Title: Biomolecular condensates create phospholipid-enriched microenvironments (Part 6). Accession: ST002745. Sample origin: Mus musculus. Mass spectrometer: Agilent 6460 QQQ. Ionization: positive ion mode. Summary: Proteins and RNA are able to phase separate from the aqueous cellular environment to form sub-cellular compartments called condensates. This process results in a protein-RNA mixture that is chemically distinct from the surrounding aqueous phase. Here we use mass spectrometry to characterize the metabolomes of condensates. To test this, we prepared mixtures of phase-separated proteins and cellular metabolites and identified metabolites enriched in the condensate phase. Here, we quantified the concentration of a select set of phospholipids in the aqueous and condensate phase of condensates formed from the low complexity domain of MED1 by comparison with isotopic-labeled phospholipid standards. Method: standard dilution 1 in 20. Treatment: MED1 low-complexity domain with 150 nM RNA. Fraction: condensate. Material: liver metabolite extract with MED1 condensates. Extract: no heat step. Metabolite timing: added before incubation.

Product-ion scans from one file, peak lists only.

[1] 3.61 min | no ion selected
            peak_mz  relative abundance
=======================================
            605.600                 999

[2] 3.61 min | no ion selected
            peak_mz  relative abundance
=======================================
            649.500                 999

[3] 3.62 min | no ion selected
            peak_mz  relative abundance
=======================================
            184.100                 999

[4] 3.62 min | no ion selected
            peak_mz  relative abundance
=======================================
            627.500                 999

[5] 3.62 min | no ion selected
            peak_mz  relative abundance
=======================================
            625.500                 999

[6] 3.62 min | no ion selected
            peak_mz  relative abundance
=======================================
            623.500                 999

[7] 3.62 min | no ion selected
            peak_mz  relative abundance
=======================================
            570.600                 999

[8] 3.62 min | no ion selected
            peak_mz  relative abundance
=======================================
            605.600                 999

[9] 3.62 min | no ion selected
            peak_mz  relative abundance
=======================================
            603.500                 999

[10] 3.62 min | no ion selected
            peak_mz  relative abundance
=======================================
            601.500                 999

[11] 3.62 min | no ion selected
            peak_mz  relative abundance
=======================================
            599.500                 999

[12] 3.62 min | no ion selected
            peak_mz  relative abundance
=======================================
            184.100                 999
